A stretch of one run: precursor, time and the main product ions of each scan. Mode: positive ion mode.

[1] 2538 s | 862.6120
# MZ	rel_int
285.1202	0.086
506.2540	0.124
520.5964	0.341
538.3400	0.147
580.2177	0.160
677.5454	0.155
774.2709	0.095
775.4625	0.656
776.8602	0.104
788.4170	0.086
799.8131	0.134
803.6277	0.126
804.7493	0.123
819.5002	0.143
824.3821	0.111
826.9380	0.120
844.6329	1.000
845.5017	0.194

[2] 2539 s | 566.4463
# MZ	rel_int
104.1056	1.000
124.9979	0.035
184.0705	0.168
566.4459	0.451

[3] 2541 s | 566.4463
# MZ	rel_int
371.0623	0.295
372.1413	0.356
421.3745	0.156
434.0882	0.192
479.5450	0.199
489.4247	0.208
503.1632	0.140
505.3523	0.509
506.5775	0.287
508.8027	0.207
510.0670	0.478
521.2839	0.187
525.9727	0.155
530.4277	0.164
531.4471	0.187
548.4507	0.901
549.4091	1.000
557.6685	0.242

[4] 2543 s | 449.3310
# MZ	rel_int
109.1457	0.164
165.9923	0.092
280.0655	0.099
292.0594	0.086
307.1874	0.086
308.3622	0.088
319.2977	0.090
344.2181	0.104
362.3099	0.131
367.3028	0.147
389.2288	0.428
393.1269	0.591
405.3409	0.152
414.4395	0.152
431.2642	1.000
432.0986	0.418
433.1428	0.131
440.2925	0.167

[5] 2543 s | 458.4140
# MZ	rel_int
156.1361	0.143
174.1464	1.000
325.3058	0.540
440.4041	0.051
458.4141	0.938

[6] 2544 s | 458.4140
# MZ	rel_int
156.1371	0.060
174.0904	0.507
325.3082	0.980
326.2562	0.036
440.4203	0.151
441.4215	0.098
458.4095	1.000

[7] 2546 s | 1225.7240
# MZ	rel_int
416.3544	0.186
643.5371	0.181
791.6068	0.317
799.2876	0.318
957.4479	0.285
1003.9133	0.192
1063.7052	0.306
1085.3105	0.364
1117.7990	0.336
1137.2240	1.000
1140.4778	0.409
1144.6909	0.392
1165.9937	0.398
1167.0979	0.396
1172.7405	0.269
1189.8547	0.227
1209.3904	0.237
1223.8564	0.461

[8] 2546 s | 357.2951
# MZ	rel_int
104.0696	0.033
115.0375	0.547
116.9579	0.032
160.8784	0.030
227.9218	0.323
237.9193	0.067
265.9389	0.033
267.9638	0.227
276.8128	0.048
286.0055	0.037
286.8065	0.049
287.0038	0.126
316.8538	1.000
317.8571	0.037
323.0193	0.042
324.6801	0.031
326.8490	0.142

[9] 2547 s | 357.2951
# MZ	rel_int
113.0672	0.138
115.0536	0.517
133.0024	0.159
224.9762	0.050
226.9661	0.153
245.1125	1.000
265.1884	0.031
285.2620	0.038
297.2653	0.040
298.1805	0.051
311.3261	0.031
313.1734	0.033
315.2624	0.037
316.1045	0.031
339.2585	0.369
340.1331	0.083
348.3674	0.048
357.2939	0.206

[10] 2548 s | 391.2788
# MZ	rel_int
113.0370	0.254
148.9503	0.773
166.9722	0.151
251.0506	0.032
261.0110	0.270
279.0617	1.000
373.3948	0.038

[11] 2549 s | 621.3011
# MZ	rel_int
147.1146	0.040
159.0780	0.039
193.0381	0.024
213.1604	0.029
215.1397	0.097
223.0483	0.099
241.1916	0.020
243.1705	0.036
244.9940	0.022
271.2015	0.200
279.1103	0.154
335.1722	0.131
377.0861	0.046
433.1476	0.267
453.1158	0.112
509.1773	0.245
565.2401	0.038
621.2997	1.000

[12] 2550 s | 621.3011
# MZ	rel_int
215.0934	0.046
241.2539	0.061
271.1891	0.124
279.1682	0.061
335.1345	0.169
433.1837	0.136
453.2025	0.036
509.2157	0.363
565.2736	1.000

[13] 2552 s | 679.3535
# MZ	rel_int
178.0395	0.122
184.0121	0.110
185.0218	0.208
309.3129	0.110
371.1925	0.083
441.2613	0.080
581.4741	0.130
586.0003	0.089
594.4388	0.126
596.9322	0.115
615.9911	0.158
619.2682	0.172
621.5319	0.188
623.3754	0.107
643.3289	0.120
660.8095	0.197
661.5781	0.414
662.4750	1.000

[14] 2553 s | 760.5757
# MZ	rel_int
183.9720	0.750
281.0123	0.033
496.3850	0.052
504.3042	0.050
505.1826	0.047
520.2906	0.038
522.3806	0.061
575.5790	0.037
601.5985	0.064
619.5897	1.000
742.6038	0.528
743.5724	0.053
760.5762	0.036

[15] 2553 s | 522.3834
# MZ	rel_int
155.0082	0.049
265.2685	0.031
350.3732	1.000
368.3835	0.424
448.3485	0.127
504.3736	0.208
522.3836	0.201

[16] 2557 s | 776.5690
# MZ	rel_int
183.9954	1.000
184.9884	0.040
504.3711	0.035
653.4456	0.097
758.6622	0.473
759.6135	0.041

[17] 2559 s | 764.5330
# MZ	rel_int
184.0791	0.097
185.1623	0.065
339.3651	0.068
426.4529	0.050
579.6913	0.226
623.5218	1.000
624.5138	0.080
661.3549	0.053
679.7490	0.095
683.6049	0.063
703.8811	0.067
704.6798	0.049
705.4502	0.117
706.6597	0.133
721.4384	0.071
729.3733	0.077
746.5372	0.746
747.3782	0.156

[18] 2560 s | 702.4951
# MZ	rel_int
184.0110	1.000
306.1529	0.031
339.2321	0.035
364.2314	0.107
484.3002	0.215
503.3751	0.081
524.3386	0.032
642.6968	0.030
684.5237	0.133
685.5203	0.105

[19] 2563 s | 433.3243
# MZ	rel_int
98.9828	1.000
149.0211	0.502
208.9509	0.090
210.9469	0.160
218.0078	0.031
241.0059	0.034
421.0629	0.033

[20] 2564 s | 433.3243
# MZ	rel_int
85.0656	0.244
99.1122	0.144
127.0341	0.621
141.0934	0.724
149.0347	0.048
208.8876	0.034
210.9490	0.104
275.0201	0.821
289.0998	1.000
293.1325	0.390
307.2293	0.284
318.9138	0.121
320.8839	0.772
321.9294	0.036
322.8602	0.600
323.9101	0.030
415.3923	0.057
416.3037	0.090

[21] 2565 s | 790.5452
# MZ	rel_int
184.0458	0.101
353.2221	0.055
430.0270	0.046
435.2173	0.271
437.3030	0.046
453.2714	0.080
455.3284	0.060
461.2623	0.100
463.1535	0.140
591.4604	0.113
605.5787	1.000
667.5057	0.086
705.0751	0.049
731.5657	0.216
747.6549	0.156
772.1448	0.074
772.7533	0.170
773.5575	0.075

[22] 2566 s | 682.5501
# MZ	rel_int
264.2029	0.473
490.5194	0.081
493.4524	0.069
502.5496	1.000
504.5743	0.097
520.4958	0.280
622.3687	0.039
664.5031	0.081
665.4625	0.141

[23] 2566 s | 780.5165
# MZ	rel_int
99.9644	0.034
123.9204	0.038
146.9799	0.200
163.8327	0.035
184.0704	1.000
306.9666	0.036
473.1493	0.033
521.6047	0.036
558.0961	0.036
597.4761	0.425
619.2202	0.034
639.4914	0.086
672.2257	0.034
721.4641	0.183

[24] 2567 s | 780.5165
# MZ	rel_int
184.0122	0.107
562.3943	0.105
573.5634	0.073
589.5016	0.081
592.4091	0.077
595.5547	0.094
597.4736	0.084
682.7139	0.136
719.1058	0.057
720.4979	0.181
721.5409	1.000
724.4691	0.084
737.4038	0.263
752.4316	0.062
762.4756	0.169
763.3578	0.062
764.7356	0.056
780.5253	0.591

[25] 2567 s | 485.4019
# MZ	rel_int
94.0640	0.061
95.0844	0.068
100.1107	0.129
108.0791	0.083
112.1103	0.069
138.1257	1.000
140.1049	0.296
147.1150	0.070
164.1410	0.117
166.1567	0.064
196.1669	0.074
208.1666	0.077
258.2176	0.071
385.3156	0.315
388.3147	0.421
403.3261	0.258
467.3938	0.130
485.4032	0.863

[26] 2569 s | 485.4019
# MZ	rel_int
138.0416	0.198
196.1597	0.045
276.3394	0.070
278.3087	0.038
306.2598	0.040
307.1037	0.037
320.3602	0.193
358.1327	0.108
359.1865	0.075
360.3331	0.159
385.3338	0.348
386.3636	0.235
388.3732	0.355
403.3775	0.714
404.4002	0.050
425.3266	0.135
467.4080	1.000
476.6751	0.043

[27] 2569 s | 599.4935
# MZ	rel_int
91.0529	0.122
93.0687	0.240
95.0842	0.736
97.0998	0.131
107.0839	0.217
109.0996	0.407
119.0839	0.140
121.0994	0.310
123.1151	0.316
133.0992	0.185
135.1148	0.222
137.1304	0.133
149.1300	0.141
161.1302	0.152
163.1454	0.143
175.1453	0.138
263.2328	0.233
599.4935	1.000

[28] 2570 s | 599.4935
# MZ	rel_int
159.1084	0.062
163.0210	0.080
203.1348	0.067
213.2736	0.057
245.2263	0.097
311.2874	0.108
319.3759	0.483
339.2780	0.119
525.4797	0.070
539.4363	0.114
544.5624	0.059
564.6005	0.063
567.6375	0.068
569.9529	0.072
581.5681	0.143
582.4366	0.121
591.0518	0.116
599.4865	1.000

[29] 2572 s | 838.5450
# MZ	rel_int
620.3125	0.336
622.5477	0.195
631.8507	0.132
653.5999	0.587
654.4431	0.135
655.4624	0.202
668.4377	0.172
753.4166	0.141
763.8643	0.139
778.4944	0.203
779.4871	0.736
780.4880	0.161
802.5605	0.202
806.5442	0.263
817.2632	0.173
820.5537	0.763
829.5442	0.146
838.5345	1.000

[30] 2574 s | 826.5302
# MZ	rel_int
184.0906	0.212
283.1717	0.112
356.2046	0.121
442.2485	0.121
490.5191	0.166
550.5558	0.154
606.5591	0.354
620.1343	0.113
641.6849	0.468
655.8900	0.126
686.4846	0.202
704.5002	0.168
725.6992	0.173
739.6436	0.198
767.6954	0.689
782.1505	0.136
808.5856	1.000
809.8428	0.206

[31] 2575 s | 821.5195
# MZ	rel_int
185.0468	0.343
339.3538	0.806
385.3367	0.569
459.4732	0.550
483.3107	0.975
551.7267	0.345
603.4207	0.283
691.5464	0.252
723.6593	0.290
734.3542	0.843
740.6887	0.297
747.4875	0.265
761.4775	0.329
762.4790	0.895
765.5334	0.998
778.5095	0.305
803.5968	1.000
804.4673	0.484

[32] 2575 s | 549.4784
# MZ	rel_int
93.0687	0.212
95.0843	1.000
96.0875	0.205
97.0999	0.370
107.0842	0.149
109.0997	0.621
110.1031	0.127
111.1152	0.164
121.0995	0.490
123.1152	0.270
135.1148	0.408
136.1184	0.128
137.1302	0.115
149.1302	0.125
376.3889	0.214
377.3916	0.223
378.3951	0.604
396.4050	0.202

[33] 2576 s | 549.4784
# MZ	rel_int
219.1822	0.038
237.2863	0.097
238.1615	0.043
239.1853	0.062
266.3279	0.038
396.4763	0.165
490.2931	0.038
491.4009	0.055
492.3920	0.033
507.5642	0.104
532.4404	1.000
533.3849	0.160
541.9529	0.048

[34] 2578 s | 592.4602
# MZ	rel_int
104.1057	1.000
124.9981	0.033
184.0706	0.159
592.4609	0.403

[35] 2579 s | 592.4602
# MZ	rel_int
184.1515	0.131
321.1069	0.063
399.0905	0.066
494.5231	0.162
505.4408	0.084
515.3497	0.286
531.3439	0.850
532.4830	0.238
533.4249	0.170
534.5215	0.162
548.4034	0.065
561.6286	0.059
573.9194	0.445
574.5959	0.788
575.5568	0.456
583.8727	0.325
584.5718	0.139
592.4567	1.000

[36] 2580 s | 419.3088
# MZ	rel_int
85.0607	0.033
127.0431	0.317
148.9405	0.361
261.1486	0.030
275.1441	1.000
293.0909	0.197
401.2198	0.088

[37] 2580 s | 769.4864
# MZ	rel_int
120.9644	0.872
184.0705	0.597
185.0744	0.053
194.9999	0.157
311.2537	0.771
313.2690	0.615
333.2356	0.105
337.2691	0.520
339.2843	0.831
359.2500	0.127
361.2655	0.096
413.2027	0.040
431.2104	1.000
433.2259	0.358
457.2259	0.398
459.2419	0.701
564.5340	0.031
710.5059	0.052

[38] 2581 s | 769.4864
# MZ	rel_int
311.3100	0.055
313.3517	0.049
339.2312	0.038
359.3773	0.044
431.2085	1.000
433.2193	0.508
457.2095	0.740
459.2382	0.858
710.6123	0.131
751.5393	0.231

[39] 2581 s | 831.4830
# MZ	rel_int
184.0704	0.132
265.0045	0.034
283.0147	1.000
549.4793	0.245

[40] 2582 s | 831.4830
# MZ	rel_int
282.9290	1.000
549.5020	0.422
571.5217	0.432
575.2921	0.040
589.4552	0.048
772.4648	0.043
813.5145	0.055

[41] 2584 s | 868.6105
# MZ	rel_int
302.9418	0.277
511.2942	0.394
584.3372	0.285
661.8157	0.619
683.6378	0.525
701.6302	0.343
770.7876	0.248
772.0355	0.309
781.5822	0.462
783.0901	0.318
783.7264	1.000
792.7328	0.263
809.6949	0.339
810.6986	0.711
812.6212	0.520
826.3453	0.245
832.6517	0.251
850.6998	0.311

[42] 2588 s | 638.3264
# MZ	rel_int
117.0894	0.061
184.0705	0.143
185.0745	0.035
283.2627	0.038
311.2891	0.045
337.0201	0.046
393.0794	0.097
394.0821	0.067
525.1686	0.090
526.1753	0.333
581.2318	0.153
582.2369	1.000

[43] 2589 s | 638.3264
# MZ	rel_int
581.2382	0.134
582.2823	1.000
620.4826	0.060
621.4808	0.469

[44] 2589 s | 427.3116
# MZ	rel_int
101.0584	0.364
111.0426	0.825
129.0529	0.520
143.0451	0.088
147.0636	0.068
269.2065	0.098
307.2571	0.088
427.3120	1.000

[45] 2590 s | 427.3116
# MZ	rel_int
111.0005	0.040
129.0652	0.102
269.1621	1.000
287.1598	0.273
307.2809	0.109
409.3277	0.091
410.3455	0.096
427.3082	0.152

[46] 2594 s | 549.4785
# MZ	rel_int
93.0686	0.058
95.0843	0.463
97.0998	0.194
107.0841	0.056
109.0997	0.303
111.1152	0.105
121.0994	0.206
123.1151	0.184
135.1148	0.192
137.1304	0.131
149.1301	0.067
219.2074	0.082
237.2179	0.181
239.2327	0.088
377.3910	0.222
395.4016	0.105
531.3914	0.071
549.4789	1.000

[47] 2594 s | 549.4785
# MZ	rel_int
123.0177	0.033
135.1199	0.036
211.2094	0.048
219.1620	0.049
237.2133	0.249
239.1992	0.157
265.1936	0.089
293.2576	0.047
394.4791	0.032
395.4214	0.257
475.4329	0.065
489.2154	0.043
493.2952	0.092
530.5104	0.040
531.4366	1.000
532.5124	0.102
541.0574	0.042

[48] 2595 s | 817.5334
# MZ	rel_int
198.9591	0.175
311.3058	0.225
433.0727	0.264
461.2608	0.590
462.6776	0.248
463.3738	0.476
464.2125	0.275
576.8583	0.144
599.3470	1.000
608.4557	0.156
645.5092	1.000
677.0017	0.152
757.5503	0.240
758.6521	0.287
759.6716	0.133
761.7823	0.226
785.5613	0.318
799.5726	0.699

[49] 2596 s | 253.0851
# MZ	rel_int
95.0843	0.074
97.1002	0.043
108.9250	0.656
109.0994	0.092
116.9663	0.497
123.1147	0.061
126.9352	0.152
132.9611	0.248
148.9626	0.043
150.9537	0.141
167.0679	0.044
168.9814	1.000
193.0000	0.175
195.0330	0.390
196.1660	0.081
197.1153	0.059
229.9203	0.336
239.9143	0.066

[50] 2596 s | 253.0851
# MZ	rel_int
123.1494	0.035
147.1069	0.033
151.0532	0.076
169.1140	0.050
174.9920	0.078
177.1170	0.031
179.1961	0.038
193.0562	0.232
195.0541	1.000
207.1577	0.107
210.1939	0.037
211.0510	0.688
217.2105	0.138
225.1469	0.045
235.2348	0.842
236.2058	0.050

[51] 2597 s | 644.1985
# MZ	rel_int
222.9992	0.144
355.0292	0.084
357.1400	0.074
371.0864	0.183
372.2446	0.114
373.1966	0.212
445.1650	0.065
446.2409	0.082
447.0947	0.188
459.3633	0.142
584.0798	0.087
586.3098	0.082
595.1089	1.000
609.2516	0.229
625.8987	0.227
626.6236	0.262
627.5752	0.285
635.8369	0.065

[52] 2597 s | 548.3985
# MZ	rel_int
155.0081	0.063
376.3883	1.000
394.3984	0.389
474.3637	0.122
530.3892	0.101
548.3970	0.084

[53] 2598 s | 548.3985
# MZ	rel_int
376.4441	0.049
394.4442	0.395
505.3435	0.033
530.4467	1.000
531.4443	0.133
539.8520	0.034

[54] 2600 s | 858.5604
# MZ	rel_int
184.0963	0.733
284.2175	0.185
420.1816	0.152
464.2608	0.213
506.2811	0.173
578.3199	0.160
648.7918	0.170
658.6102	0.172
673.6412	0.838
678.8872	0.186
716.4365	0.372
755.2135	0.179
771.5212	0.462
773.4514	0.246
798.4232	0.283
799.5005	0.796
840.8151	1.000
841.6178	0.524

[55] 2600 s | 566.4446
# MZ	rel_int
104.1056	1.000
124.9980	0.033
184.0704	0.172
566.4458	0.457

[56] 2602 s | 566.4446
# MZ	rel_int
261.1265	0.140
346.1628	0.403
347.1672	0.948
348.1977	0.502
372.1256	0.200
459.4162	0.125
505.3110	0.199
506.6635	0.234
507.4372	0.184
510.2104	0.343
523.1792	0.178
530.1472	0.224
531.4042	0.125
547.8554	0.164
548.5463	0.972
549.3099	0.455
557.4594	0.141
566.4484	1.000

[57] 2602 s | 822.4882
# MZ	rel_int
164.0042	0.276
219.1710	0.447
220.1744	0.194
245.1478	0.105
282.1422	0.098
325.1474	0.209
368.1529	0.714
369.1560	0.433
382.1682	0.123
386.1630	0.415
387.1664	0.261
586.3161	0.426
587.3195	1.000
602.3421	0.162
604.3271	0.171
605.3292	0.393
766.4244	0.125
767.4315	0.239

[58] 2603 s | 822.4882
# MZ	rel_int
270.0962	0.032
325.1034	0.075
368.1589	0.201
369.1368	0.120
382.1948	0.083
383.2056	0.085
386.1162	0.157
387.1635	0.091
549.3851	0.035
586.3453	0.446
587.3380	1.000
588.2883	0.039
589.4339	0.045
604.3438	0.227
605.3397	0.534
764.5499	0.048
766.5989	0.120
767.4958	0.410

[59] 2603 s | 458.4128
# MZ	rel_int
98.0951	0.041
116.1054	0.053
156.1360	0.144
174.1463	0.835
325.3056	1.000
440.4037	0.056
458.4137	0.882

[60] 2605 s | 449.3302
# MZ	rel_int
176.1799	0.068
337.2792	0.088
349.3182	0.070
351.3219	0.058
361.3108	0.125
367.1476	0.165
373.2600	0.083
387.3643	0.107
389.2058	0.097
389.9139	0.053
390.7906	0.096
391.4373	0.165
393.1224	0.095
393.8550	0.054
403.2465	0.095
406.7285	0.057
431.4313	1.000
432.2729	0.096

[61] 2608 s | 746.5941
# MZ	rel_int
184.0274	1.000
184.9588	0.037
364.2834	0.221
383.3067	0.084
547.4197	0.092
605.6302	0.147
728.6023	0.148
729.3505	0.046

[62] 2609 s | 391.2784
# MZ	rel_int
71.0911	0.063
113.1358	0.250
148.9756	0.866
166.9804	0.155
261.0949	0.269
279.1054	1.000
373.4137	0.035

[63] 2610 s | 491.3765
# MZ	rel_int
246.0676	0.065
255.1352	0.072
343.3126	0.071
349.4207	0.071
372.1981	0.053
396.4280	0.087
409.0941	0.048
417.3395	0.131
419.4409	0.053
431.2841	0.279
433.3536	0.193
435.4672	0.061
445.2658	0.078
448.0883	0.075
463.3284	0.062
473.3488	1.000
474.3192	0.232
482.8271	0.234

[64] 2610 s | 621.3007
# MZ	rel_int
147.1147	0.032
159.0779	0.038
193.0381	0.018
213.1602	0.032
215.1395	0.104
223.0483	0.103
243.1707	0.032
244.9937	0.019
271.2015	0.184
279.1102	0.145
321.0240	0.018
335.1721	0.129
377.0865	0.038
433.1476	0.250
453.1157	0.120
509.1774	0.244
565.2388	0.033
621.3004	1.000

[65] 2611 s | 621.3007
# MZ	rel_int
215.0941	0.034
241.1987	0.066
271.1626	0.123
279.2034	0.043
335.1246	0.129
433.1493	0.174
453.1574	0.041
509.2152	0.369
565.2715	1.000
603.3683	0.038

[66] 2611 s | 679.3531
# MZ	rel_int
97.0184	0.060
133.0837	0.185
161.0051	0.066
184.0703	1.000
185.0734	0.177
186.0741	0.098
247.2039	0.076
258.2310	0.064
264.8573	0.058
309.2730	0.071
376.3908	0.064
450.7014	0.058
453.2966	0.066
456.3135	0.062
462.3021	0.066
582.4874	0.063
611.6302	0.057
676.8152	0.062

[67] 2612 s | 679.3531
# MZ	rel_int
184.1918	0.182
249.0178	0.097
309.2671	0.142
505.4819	0.146
522.2820	0.110
535.2469	0.111
560.6816	0.101
567.5482	0.123
574.5096	0.107
579.6254	0.165
594.4954	0.182
614.8803	0.159
619.5973	0.179
656.8988	0.165
657.5909	0.095
661.5529	0.887
662.6620	1.000
670.7174	0.155

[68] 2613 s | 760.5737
# MZ	rel_int
184.0005	1.000
281.0790	0.033
504.3038	0.040
505.1521	0.048
522.3491	0.038
547.3007	0.034
575.6260	0.060
619.5173	0.306
742.5834	0.589
743.4370	0.095

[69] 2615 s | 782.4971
# MZ	rel_int
146.9795	0.067
184.0705	0.229
219.1711	1.000
260.1608	0.465
303.1661	0.228
346.1711	0.336
599.4914	0.072

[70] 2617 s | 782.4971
# MZ	rel_int
184.1291	0.030
219.1656	0.039
260.1741	0.396
303.1673	0.050
346.2100	0.432
564.3427	1.000
599.5519	0.052
641.6114	0.033
723.5662	0.500
764.6140	0.054

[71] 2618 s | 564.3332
# MZ	rel_int
219.1710	1.000
260.1608	0.299
346.1711	0.263

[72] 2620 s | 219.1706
# MZ	rel_int
134.1693	0.121
159.0526	0.365
163.1863	0.278
175.1265	0.096
176.0278	0.151
177.1961	0.158
178.0063	0.052
191.1227	0.089
192.8952	0.133
201.1261	1.000
202.1781	0.296
203.2233	0.104

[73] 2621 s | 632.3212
# MZ	rel_int
146.9284	0.134
230.1466	0.135
288.2583	0.139
305.2242	0.141
514.4406	0.130
529.3867	0.161
530.9648	0.172
536.2119	0.136
562.3068	1.000
569.2863	0.205
572.2587	0.428
573.9115	0.147
576.2731	0.547
596.2739	0.178
597.3950	0.219
600.5695	0.254
614.6470	0.521
618.7828	0.188

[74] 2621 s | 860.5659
# MZ	rel_int
106.8815	0.045
152.9354	0.038
184.0705	1.000
185.0734	0.105
207.9961	0.142
240.1928	0.051
266.9558	0.041
283.0124	0.051
310.9070	0.051
514.1222	0.055
519.1767	0.048
767.7183	0.051
773.5000	0.113

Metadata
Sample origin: Homo sapiens
Instrument: LTQ Orbitrap Velos
Sample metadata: strain: Calu-3; method: lipidomics LC-MS/MS, positive mode, C18 column, LTQ Orbitrap Velos; time: 36 h; extract: MPLEx chloroform/methanol, organic phase (lipids); treatment: pandemic H1N1 influenza virus (Cal04); material: cultured lung cells, lipid extract
Title: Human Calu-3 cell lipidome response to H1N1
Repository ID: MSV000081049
